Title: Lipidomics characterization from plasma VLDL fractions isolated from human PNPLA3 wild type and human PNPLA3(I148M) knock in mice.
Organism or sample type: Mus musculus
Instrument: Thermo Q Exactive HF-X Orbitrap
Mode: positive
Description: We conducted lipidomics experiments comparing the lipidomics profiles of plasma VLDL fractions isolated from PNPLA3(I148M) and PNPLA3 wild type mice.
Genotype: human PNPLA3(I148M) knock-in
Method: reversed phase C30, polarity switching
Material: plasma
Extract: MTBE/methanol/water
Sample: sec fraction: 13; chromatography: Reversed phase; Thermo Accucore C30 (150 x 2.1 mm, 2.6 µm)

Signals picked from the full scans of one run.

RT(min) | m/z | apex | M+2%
22.78 | 351.3299 | 2.9e5 | -
22.78 | 725.6884 | 2.5e5 | -
22.78 | 306.3001 | 2.5e5 | -
22.78 | 299.1177 | 2.3e5 | -
22.78 | 244.1406 | 2.1e5 | -
22.78 | 329.0051 | 1.9e5 | -
22.78 | 730.6561 | 1.9e5 | -
22.78 | 225.2074 | 1.8e5 | -
22.78 | 217.1200 | 1.7e5 | -
22.78 | 288.1303 | 1.7e5 | -
22.78 | 272.1857 | 1.6e5 | -
22.78 | 211.1441 | 1.5e5 | -
22.80 | 261.2424 | 3.8e5 | -
22.80 | 669.6310 | 3.4e5 | -
22.80 | 219.0861 | 3.1e5 | -
22.80 | 343.1538 | 2.1e5 | -
22.80 | 600.4689 | 1.8e5 | -
22.80 | 617.6349 | 1.7e5 | -
22.80 | 205.0748 | 1.5e5 | -
22.81 | 577.5698 | 2.3e5 | -
22.81 | 638.6279 | 2.2e5 | -
22.81 | 286.2377 | 2.1e5 | -
22.81 | 475.3938 | 2.0e5 | -
22.84 | 960.8965 | 3.9e5 | -
22.84 | 838.8233 | 3.4e5 | -
22.84 | 409.2550 | 3.3e5 | -
22.84 | 717.6145 | 2.9e5 | -
22.86 | 752.5218 | 2.9e5 | -
22.86 | 216.1595 | 1.6e5 | -
22.86 | 213.1711 | 1.5e5 | -
22.87 | 1077.1619 | 1.9e5 | -
22.88 | 393.3328 | 3.7e5 | -
22.88 | 255.2180 | 2.1e5 | -
22.88 | 771.6724 | 1.4e5 | -
22.88 | 729.7603 | 1.4e5 | -
22.88 | 218.1083 | 1.3e5 | -
22.90 | 408.3326 | 1.6e5 | -
22.90 | 251.1254 | 1.4e5 | -
22.93 | 547.2891 | 2.1e5 | -
22.93 | 337.1604 | 1.5e5 | -
22.93 | 235.1177 | 1.5e5 | -
22.93 | 549.4826 | 1.3e5 | -
22.94 | 694.6900 | 1.6e5 | -
22.94 | 311.2078 | 1.6e5 | -
22.94 | 496.3847 | 1.5e5 | -
22.94 | 240.1532 | 1.5e5 | -
22.94 | 453.3981 | 1.2e5 | -
22.96 | 1021.1016 | 3.6e5 | -
22.96 | 344.1763 | 3.6e5 | -
22.96 | 765.7202 | 2.1e5 | -
22.96 | 1013.9964 | 1.5e5 | -
22.96 | 327.0082 | 1.3e5 | -
22.97 | 1050.1347 | 2.5e5 | -
22.97 | 668.6181 | 1.8e5 | -
22.97 | 432.2807 | 1.7e5 | -
22.97 | 313.9964 | 1.7e5 | -
22.99 | 908.9747 | 1.8e5 | -
22.99 | 345.1887 | 1.5e5 | -
23.00 | 337.2344 | 2.0e5 | -
23.00 | 341.1571 | 1.7e5 | -
23.00 | 218.1082 | 1.7e5 | -
23.00 | 372.2805 | 1.6e5 | -
23.00 | 286.1344 | 1.3e5 | -
23.01 | 313.1169 | 2.9e5 | -
23.01 | 740.7025 | 1.9e5 | -
23.01 | 329.1571 | 1.7e5 | -
23.01 | 773.7869 | 1.7e5 | -
23.01 | 335.9784 | 1.6e5 | -
23.01 | 565.5375 | 1.5e5 | -
23.03 | 311.1829 | 1.8e5 | -
23.03 | 257.1361 | 1.6e5 | -
23.03 | 281.1725 | 1.3e5 | -
23.04 | 291.2539 | 2.3e5 | -
23.04 | 357.1521 | 1.7e5 | -
23.04 | 251.1254 | 1.6e5 | -
23.04 | 815.7185 | 1.4e5 | -
23.04 | 323.1828 | 1.4e5 | -
23.04 | 446.3423 | 1.2e5 | -
23.07 | 524.3678 | 1.7e5 | -
23.07 | 730.6598 | 1.6e5 | -
23.09 | 918.8864 | 4.1e5 | -
23.09 | 966.0410 | 2.6e5 | -
23.10 | 600.4688 | 1.5e5 | -
23.12 | 304.1212 | 1.8e5 | -
23.12 | 591.5658 | 1.6e5 | -
23.13 | 221.1759 | 1.6e5 | -
23.13 | 263.1117 | 1.2e5 | -
23.15 | 244.1657 | 3.1e5 | -
23.15 | 440.3142 | 1.8e5 | -
23.15 | 267.1436 | 1.4e5 | -
23.15 | 735.6388 | 1.3e5 | -
23.15 | 367.1713 | 1.2e5 | -
23.16 | 757.6937 | 1.8e5 | -
23.16 | 1100.0942 | 1.8e5 | -
23.16 | 286.2378 | 1.7e5 | -
23.16 | 509.4750 | 1.7e5 | -
23.16 | 1182.1857 | 1.6e5 | -
23.16 | 263.1868 | 1.6e5 | -
23.16 | 293.2089 | 1.5e5 | -
23.16 | 213.1711 | 1.5e5 | -
23.16 | 217.1198 | 1.5e5 | -
23.16 | 494.4780 | 1.4e5 | -
23.18 | 209.1650 | 1.9e5 | -
23.18 | 432.2808 | 1.6e5 | -
23.18 | 313.1985 | 1.6e5 | -
23.18 | 571.4622 | 1.4e5 | -
23.19 | 204.1596 | 2.1e5 | -
23.19 | 297.1672 | 1.9e5 | -
23.19 | 245.1363 | 1.8e5 | -
23.19 | 220.1058 | 1.8e5 | -
23.19 | 549.4822 | 1.3e5 | -
23.21 | 937.0058 | 2.8e5 | -
23.21 | 944.9023 | 1.9e5 | -
23.21 | 365.1924 | 1.8e5 | -
23.21 | 343.2459 | 1.8e5 | -
23.21 | 271.1766 | 1.4e5 | -
23.21 | 767.7209 | 1.3e5 | -
23.21 | 723.5211 | 1.2e5 | -
23.22 | 769.6932 | 2.3e5 | -
23.22 | 1078.1655 | 1.7e5 | -
23.23 | 1072.0629 | 2.1e5 | -
23.25 | 761.6706 | 3.4e5 | -
23.25 | 537.5059 | 1.9e5 | -
23.25 | 224.1501 | 1.8e5 | -
23.25 | 686.4403 | 1.8e5 | -
23.25 | 420.3323 | 1.5e5 | -
23.25 | 254.1611 | 1.5e5 | -
23.25 | 263.1115 | 1.4e5 | -
23.26 | 969.8903 | 1.9e5 | -
23.26 | 372.2804 | 1.9e5 | -
23.26 | 267.1436 | 1.8e5 | -
23.26 | 477.4787 | 1.7e5 | -
23.26 | 222.1715 | 1.5e5 | -
23.28 | 573.9006 | 2.1e5 | -
23.28 | 669.6286 | 1.8e5 | -
23.28 | 496.3849 | 1.7e5 | -
23.28 | 859.7623 | 1.7e5 | -
23.28 | 225.2075 | 1.7e5 | -
23.28 | 229.1049 | 1.6e5 | -
23.28 | 908.9750 | 1.6e5 | -
23.28 | 293.1723 | 1.6e5 | -
23.28 | 407.3351 | 1.6e5 | -
23.28 | 591.5655 | 1.6e5 | -
23.28 | 494.4775 | 1.6e5 | -
23.28 | 295.1513 | 1.5e5 | -
23.28 | 211.0966 | 1.5e5 | -
23.29 | 335.2190 | 1.4e5 | -
23.29 | 272.1858 | 1.4e5 | -
23.31 | 321.2645 | 2.0e5 | -
23.31 | 261.1963 | 1.8e5 | -
23.31 | 329.2447 | 1.7e5 | -
23.31 | 938.0096 | 1.5e5 | -
23.32 | 440.3140 | 1.7e5 | -
23.32 | 1013.9972 | 1.6e5 | -
23.32 | 775.6955 | 1.5e5 | -
23.34 | 281.1222 | 3.8e5 | -
23.34 | 866.8555 | 3.2e5 | -
23.34 | 287.1467 | 2.9e5 | -
23.34 | 305.1574 | 1.8e5 | -
23.34 | 378.3213 | 1.8e5 | -
23.34 | 278.1603 | 1.6e5 | -
23.34 | 357.1518 | 1.4e5 | -
23.35 | 685.4365 | 3.5e5 | -
23.35 | 406.2931 | 2.5e5 | -
23.35 | 791.6904 | 2.3e5 | -
23.35 | 320.2560 | 2.1e5 | -
23.35 | 257.1361 | 1.6e5 | -
23.35 | 325.2600 | 1.6e5 | -
23.35 | 252.1452 | 1.3e5 | -
23.37 | 266.1729 | 3.5e5 | -
23.37 | 437.1936 | 2.8e5 | -
23.37 | 390.2980 | 2.7e5 | -
23.37 | 483.2723 | 2.3e5 | -
23.37 | 1071.9408 | 1.9e5 | -
23.37 | 421.3650 | 1.4e5 | -
23.38 | 283.0803 | 3.7e5 | -
23.38 | 744.6745 | 2.6e5 | -
23.38 | 343.2243 | 2.4e5 | -
23.38 | 547.2894 | 1.9e5 | -
23.38 | 338.2177 | 1.8e5 | -
23.38 | 252.1812 | 1.8e5 | -
23.38 | 288.1303 | 1.8e5 | -
23.38 | 524.3678 | 1.8e5 | -
23.38 | 224.9405 | 1.8e5 | -
23.38 | 213.1711 | 1.6e5 | -
23.38 | 829.7993 | 1.3e5 | -
23.39 | 444.3239 | 2.0e5 | -
23.42 | 319.1726 | 4.0e5 | -
23.42 | 207.0853 | 3.8e5 | -
23.42 | 207.1493 | 1.9e5 | -
23.42 | 577.5701 | 1.7e5 | -
23.42 | 230.1754 | 1.6e5 | -
23.42 | 263.1116 | 1.6e5 | -
23.42 | 313.1985 | 1.5e5 | -
23.42 | 393.2980 | 1.1e5 | -
23.44 | 381.1496 | 3.0e5 | -
23.44 | 341.1570 | 2.2e5 | -
23.44 | 281.2336 | 1.8e5 | -
23.44 | 240.1531 | 1.7e5 | -
23.44 | 222.1349 | 1.5e5 | -
23.44 | 1078.1660 | 1.4e5 | -
23.45 | 332.1490 | 1.7e5 | -
23.45 | 309.1536 | 1.6e5 | -
23.45 | 365.1553 | 1.5e5 | -
23.45 | 674.6203 | 1.3e5 | -
23.47 | 993.0708 | 3.6e5 | -
23.47 | 740.5783 | 2.6e5 | -
23.47 | 215.1756 | 2.2e5 | -
23.47 | 668.6181 | 1.9e5 | -
23.48 | 279.1064 | 4.1e5 | -
23.48 | 308.2433 | 2.4e5 | -
23.48 | 286.2377 | 1.9e5 | -
23.48 | 694.6906 | 1.4e5 | -
23.50 | 235.1177 | 2.0e5 | -
23.50 | 830.7102 | 1.9e5 | -
23.50 | 475.3936 | 1.7e5 | -
23.50 | 600.4689 | 1.7e5 | -
23.50 | 216.1596 | 1.6e5 | -
23.50 | 815.7176 | 1.6e5 | -
23.50 | 252.1087 | 1.6e5 | -
23.50 | 329.1571 | 1.4e5 | -
23.51 | 769.6935 | 2.2e5 | -
23.51 | 571.4619 | 1.7e5 | -
23.53 | 787.6888 | 2.1e5 | -
23.53 | 1100.0936 | 1.9e5 | -
23.53 | 270.1560 | 1.4e5 | -
23.54 | 323.1826 | 1.8e5 | -
23.55 | 986.8906 | 3.2e5 | -
23.55 | 946.9176 | 2.1e5 | -
23.55 | 381.3404 | 1.7e5 | -
23.55 | 378.3211 | 1.6e5 | -
23.55 | 565.5378 | 1.6e5 | -
23.55 | 798.7206 | 1.5e5 | -
23.55 | 466.3759 | 1.5e5 | -
23.55 | 233.1009 | 1.3e5 | -
23.57 | 1099.0930 | 3.2e5 | -
23.57 | 947.9175 | 2.8e5 | -
23.57 | 281.1723 | 1.6e5 | -
23.57 | 209.1650 | 1.6e5 | -
23.57 | 217.1198 | 1.6e5 | -
23.57 | 969.8904 | 1.6e5 | -
23.58 | 455.3776 | 3.4e5 | -
23.58 | 469.3935 | 2.4e5 | -
23.58 | 214.1803 | 1.7e5 | -
23.58 | 212.1394 | 1.7e5 | -
23.58 | 278.2690 | 1.5e5 | -
23.58 | 212.1952 | 1.4e5 | -
23.60 | 994.0724 | 3.1e5 | -
23.60 | 518.2602 | 2.1e5 | -
23.60 | 251.1254 | 1.8e5 | -
23.60 | 335.9783 | 1.6e5 | -
23.60 | 357.1518 | 1.6e5 | -
23.60 | 735.6386 | 1.5e5 | -
23.60 | 276.1568 | 1.4e5 | -
23.60 | 327.2394 | 1.2e5 | -
23.61 | 201.1234 | 1.7e5 | -
23.61 | 339.2503 | 1.7e5 | -
23.61 | 293.2087 | 1.4e5 | -
23.61 | 320.1465 | 1.4e5 | -
23.61 | 352.2455 | 1.2e5 | -
23.63 | 262.0504 | 2.7e5 | -
23.63 | 212.1759 | 1.8e5 | -
23.63 | 249.0958 | 1.5e5 | -
23.63 | 369.3496 | 1.4e5 | -
23.64 | 294.1552 | 2.2e5 | -
23.64 | 335.2190 | 1.7e5 | -
23.66 | 211.0966 | 1.7e5 | -
23.66 | 739.7044 | 1.7e5 | -
23.67 | 279.1440 | 2.0e5 | -
23.67 | 272.1857 | 1.5e5 | -
23.69 | 740.7019 | 2.2e5 | -
23.69 | 321.2645 | 1.8e5 | -
23.69 | 277.2022 | 1.7e5 | -
23.69 | 537.5064 | 1.6e5 | -
23.69 | 230.1752 | 1.6e5 | -
23.69 | 674.6202 | 1.6e5 | -
23.69 | 281.2337 | 1.4e5 | -
23.69 | 294.2279 | 1.4e5 | -
23.70 | 214.2166 | 2.0e5 | -
23.70 | 220.1058 | 1.7e5 | -
23.70 | 257.1359 | 1.4e5 | -
23.72 | 1077.1617 | 2.0e5 | -
23.72 | 279.1579 | 1.8e5 | -
23.72 | 432.2807 | 1.8e5 | -
23.72 | 263.1867 | 1.7e5 | -
23.72 | 791.6904 | 1.7e5 | -
23.73 | 920.9012 | 2.6e5 | -
23.73 | 408.3325 | 2.0e5 | -
23.74 | 344.2281 | 3.4e5 | -
23.74 | 255.2180 | 1.8e5 | -
23.74 | 309.1536 | 1.8e5 | -
23.74 | 216.1596 | 1.5e5 | -
23.76 | 224.9403 | 1.7e5 | -
23.76 | 1183.1876 | 1.7e5 | -
23.76 | 204.1241 | 1.6e5 | -
23.76 | 341.2299 | 1.6e5 | -
23.77 | 213.1711 | 1.7e5 | -
23.77 | 353.2298 | 1.5e5 | -
23.77 | 288.1303 | 1.3e5 | -
23.77 | 272.1857 | 1.3e5 | -
23.79 | 273.1560 | 1.2e5 | -
23.80 | 815.7180 | 1.8e5 | -
23.80 | 240.1532 | 1.7e5 | -
23.80 | 407.3352 | 1.7e5 | -
23.80 | 329.2450 | 1.5e5 | -
23.82 | 263.0816 | 2.3e5 | -
23.82 | 343.2458 | 2.3e5 | -
23.82 | 229.1049 | 1.9e5 | -
23.82 | 378.3210 | 1.7e5 | -
23.82 | 238.1915 | 1.5e5 | -
23.82 | 343.2347 | 1.1e5 | -
23.83 | 496.3850 | 1.5e5 | -
23.85 | 222.1348 | 1.5e5 | -
23.85 | 969.8910 | 1.3e5 | -
23.85 | 341.1936 | 1.2e5 | -
23.86 | 310.1124 | 1.7e5 | -
23.86 | 243.0195 | 1.5e5 | -
23.86 | 365.1552 | 1.3e5 | -
23.86 | 321.2393 | 1.2e5 | -
23.88 | 686.4399 | 1.7e5 | -
23.89 | 337.1604 | 1.9e5 | -
23.89 | 267.1434 | 1.5e5 | -
23.89 | 600.4690 | 1.4e5 | -
23.90 | 320.2559 | 1.8e5 | -
23.90 | 475.3939 | 1.8e5 | -
23.90 | 407.3350 | 1.8e5 | -
23.90 | 278.1602 | 1.7e5 | -
23.90 | 281.1723 | 1.7e5 | -
23.90 | 217.1198 | 1.6e5 | -
23.90 | 215.1390 | 1.4e5 | -
23.90 | 257.1723 | 1.4e5 | -
23.90 | 674.6202 | 1.3e5 | -
23.92 | 787.6882 | 2.8e5 | -
23.93 | 1077.1625 | 1.8e5 | -
23.93 | 791.6902 | 1.8e5 | -
23.93 | 259.1518 | 1.3e5 | -
23.95 | 281.2336 | 1.8e5 | -
23.95 | 263.1867 | 1.7e5 | -
23.95 | 509.4752 | 1.7e5 | -
23.95 | 211.0966 | 1.6e5 | -
23.95 | 254.1612 | 1.6e5 | -
23.95 | 831.7104 | 1.5e5 | -
23.95 | 367.1710 | 1.3e5 | -
23.96 | 563.5341 | 2.2e5 | -
23.96 | 283.1873 | 2.0e5 | -
23.96 | 503.2756 | 1.4e5 | -
23.98 | 859.7624 | 1.5e5 | -
23.98 | 605.6013 | 1.4e5 | -
23.98 | 327.3006 | 1.4e5 | -
23.99 | 276.1570 | 1.5e5 | -
23.99 | 1128.1235 | 1.3e5 | -
24.01 | 494.4771 | 1.7e5 | -
24.01 | 216.1457 | 1.7e5 | -
24.01 | 547.2889 | 1.6e5 | -
24.01 | 270.1560 | 1.6e5 | -
24.01 | 908.9750 | 1.4e5 | -
24.01 | 311.2080 | 1.4e5 | -
24.01 | 257.1146 | 1.4e5 | -
24.02 | 1126.1221 | 3.2e5 | -
24.02 | 408.3325 | 2.1e5 | -
24.02 | 373.1833 | 1.8e5 | -
24.02 | 453.3983 | 1.8e5 | -
24.02 | 341.2298 | 1.5e5 | -
24.04 | 268.1021 | 3.2e5 | -
24.05 | 249.1332 | 2.0e5 | -
24.05 | 278.1602 | 1.6e5 | -
24.05 | 293.2085 | 1.4e5 | -
24.05 | 226.1550 | 1.3e5 | -
24.06 | 524.3676 | 1.8e5 | -
24.06 | 706.5938 | 1.4e5 | -
24.08 | 769.6932 | 2.0e5 | -
24.08 | 735.6385 | 1.6e5 | -
24.08 | 212.1397 | 1.4e5 | -
24.09 | 304.1213 | 2.0e5 | -
24.09 | 938.0097 | 1.6e5 | -
24.09 | 407.3350 | 1.6e5 | -
24.09 | 233.1011 | 1.5e5 | -
24.11 | 321.2646 | 1.7e5 | -
24.12 | 337.1046 | 3.5e5 | -
24.12 | 571.4621 | 2.2e5 | -
24.12 | 335.9784 | 1.8e5 | -
24.12 | 339.2140 | 1.6e5 | -
24.12 | 1182.1866 | 1.6e5 | -
24.12 | 235.1916 | 1.5e5 | -
24.12 | 335.2189 | 1.4e5 | -
24.12 | 309.1536 | 1.4e5 | -
24.12 | 216.1595 | 1.3e5 | -
24.14 | 1042.0265 | 3.9e5 | -
24.14 | 659.6042 | 2.9e5 | -
24.14 | 222.1349 | 1.8e5 | -
24.14 | 252.1453 | 1.6e5 | -
24.14 | 249.0960 | 1.5e5 | -
24.15 | 409.1984 | 2.5e5 | -
24.15 | 381.3405 | 1.6e5 | -
24.17 | 1100.0955 | 2.0e5 | -
24.17 | 235.1177 | 1.9e5 | -
24.18 | 302.2338 | 1.5e5 | -
24.20 | 365.1923 | 1.5e5 | -
24.20 | 259.1519 | 1.4e5 | -
24.21 | 551.2411 | 3.8e5 | -
